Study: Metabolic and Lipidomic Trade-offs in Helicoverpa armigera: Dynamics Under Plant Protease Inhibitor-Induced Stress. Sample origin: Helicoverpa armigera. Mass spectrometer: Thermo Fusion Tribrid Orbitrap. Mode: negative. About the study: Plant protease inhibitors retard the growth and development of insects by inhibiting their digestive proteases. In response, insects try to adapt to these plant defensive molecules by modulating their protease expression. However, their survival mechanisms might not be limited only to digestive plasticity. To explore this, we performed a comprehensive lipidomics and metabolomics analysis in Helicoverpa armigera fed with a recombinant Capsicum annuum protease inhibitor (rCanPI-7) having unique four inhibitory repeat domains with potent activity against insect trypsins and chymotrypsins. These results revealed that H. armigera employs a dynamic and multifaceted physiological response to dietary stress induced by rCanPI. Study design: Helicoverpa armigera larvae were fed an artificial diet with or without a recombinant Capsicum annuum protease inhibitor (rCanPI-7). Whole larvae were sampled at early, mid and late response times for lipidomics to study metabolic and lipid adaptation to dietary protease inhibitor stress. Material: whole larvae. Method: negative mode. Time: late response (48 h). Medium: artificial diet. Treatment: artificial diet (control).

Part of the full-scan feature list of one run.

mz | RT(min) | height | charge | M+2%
530.947 | 16.60 | 1.8e4 | - | -
888.721 | 16.60 | 9.7e3 | - | -
459.885 | 16.63 | 3.6e4 | - | -
585.831 | 16.63 | 1.5e4 | - | -
1036.723 | 16.63 | 1.3e4 | - | -
528.853 | 16.63 | 1.1e4 | - | -
1046.751 | 16.66 | 1.9e4 | - | -
529.869 | 16.66 | 1.4e4 | - | -
776.798 | 16.66 | 1.3e4 | - | -
587.828 | 16.66 | 1.2e4 | - | -
870.770 | 16.66 | 1.2e4 | - | -
637.831 | 16.69 | 2.5e4 | - | -
652.803 | 16.69 | 1.1e4 | - | -
1198.043 | 16.69 | 1.1e4 | - | -
666.807 | 16.69 | 1.0e4 | - | -
768.788 | 16.69 | 9.4e3 | - | -
409.312 | 16.72 | 2.0e4 | - | -
916.703 | 16.72 | 1.9e4 | 1 | -
663.848 | 16.75 | 3.2e4 | - | -
739.809 | 16.75 | 2.4e4 | - | -
685.331 | 16.75 | 9.7e3 | - | -
900.747 | 16.78 | 2.6e4 | - | -
1114.739 | 16.78 | 1.3e4 | - | -
904.764 | 16.78 | 1.1e4 | 1 | -
595.860 | 16.81 | 4.0e4 | - | -
602.835 | 16.81 | 1.1e4 | - | -
826.562 | 16.81 | 9.5e3 | - | -
671.821 | 16.84 | 2.2e4 | - | -
720.791 | 16.84 | 1.3e4 | - | -
596.841 | 16.84 | 1.2e4 | - | -
323.910 | 16.87 | 2.2e4 | - | -
806.798 | 16.87 | 1.8e4 | - | -
581.870 | 16.87 | 1.7e4 | - | -
1117.757 | 16.87 | 1.2e4 | 1 | -
1006.744 | 16.87 | 9.7e3 | - | -
569.845 | 16.90 | 1.6e4 | - | -
785.833 | 16.90 | 1.4e4 | - | -
927.303 | 16.90 | 1.1e4 | - | -
362.938 | 16.90 | 9.9e3 | - | -
725.376 | 16.90 | 9.5e3 | - | -
390.881 | 16.90 | 9.4e3 | - | -
808.796 | 16.93 | 1.2e4 | - | -
672.879 | 16.93 | 1.0e4 | - | -
977.766 | 16.96 | 2.3e4 | - | -
375.910 | 16.96 | 2.2e4 | - | -
943.772 | 16.96 | 1.9e4 | - | -
598.935 | 16.96 | 1.6e4 | - | -
867.812 | 16.96 | 1.4e4 | - | -
769.090 | 16.96 | 9.4e3 | - | -
707.817 | 16.99 | 1.3e4 | - | -
639.858 | 16.99 | 1.1e4 | - | -
456.106 | 16.99 | 1.1e4 | - | -
1112.742 | 17.02 | 2.1e4 | - | -
855.299 | 17.02 | 9.5e3 | - | -
705.818 | 17.05 | 3.2e4 | - | -
738.811 | 17.05 | 1.9e4 | - | -
640.822 | 17.05 | 1.9e4 | - | -
501.857 | 17.05 | 1.4e4 | - | -
1147.733 | 17.05 | 1.2e4 | - | -
723.804 | 17.05 | 9.7e3 | - | -
469.914 | 17.08 | 7.0e4 | - | -
608.848 | 17.08 | 2.2e4 | - | -
779.815 | 17.08 | 1.3e4 | - | -
932.317 | 17.08 | 1.2e4 | - | -
1040.739 | 17.08 | 9.8e3 | - | -
527.872 | 17.11 | 4.4e4 | - | -
642.842 | 17.11 | 3.0e4 | 1 | -
1010.761 | 17.11 | 1.6e4 | - | -
597.857 | 17.11 | 1.5e4 | - | -
614.921 | 17.11 | 1.5e4 | - | -
938.758 | 17.11 | 1.4e4 | - | -
820.307 | 17.11 | 1.0e4 | - | -
708.810 | 17.14 | 1.7e4 | - | -
599.530 | 17.14 | 1.6e4 | - | -
802.782 | 17.14 | 1.1e4 | - | -
809.853 | 17.17 | 2.4e4 | - | -
711.827 | 17.17 | 1.3e4 | - | -
1025.268 | 17.17 | 1.0e4 | - | -
773.805 | 17.20 | 3.0e4 | - | -
743.825 | 17.20 | 2.9e4 | - | -
1044.754 | 17.20 | 2.4e4 | - | -
546.933 | 17.20 | 1.7e4 | - | -
655.353 | 17.20 | 1.4e4 | - | -
723.536 | 17.20 | 1.3e4 | - | -
1017.772 | 17.20 | 1.1e4 | - | -
1124.769 | 17.20 | 9.7e3 | - | -
554.909 | 17.23 | 1.1e4 | - | -
326.984 | 17.23 | 1.1e4 | - | -
860.314 | 17.23 | 1.0e4 | - | -
1104.711 | 17.23 | 1.0e4 | - | -
876.783 | 17.23 | 9.7e3 | - | -
579.874 | 17.25 | 5.6e4 | - | -
741.865 | 17.25 | 3.1e4 | - | -
265.951 | 17.25 | 2.7e4 | - | -
691.466 | 17.25 | 1.3e4 | - | -
843.792 | 17.25 | 9.4e3 | - | -
513.882 | 17.28 | 1.6e4 | - | -
682.908 | 17.28 | 1.4e4 | - | -
787.312 | 17.28 | 1.1e4 | - | -
775.804 | 17.28 | 1.1e4 | - | -
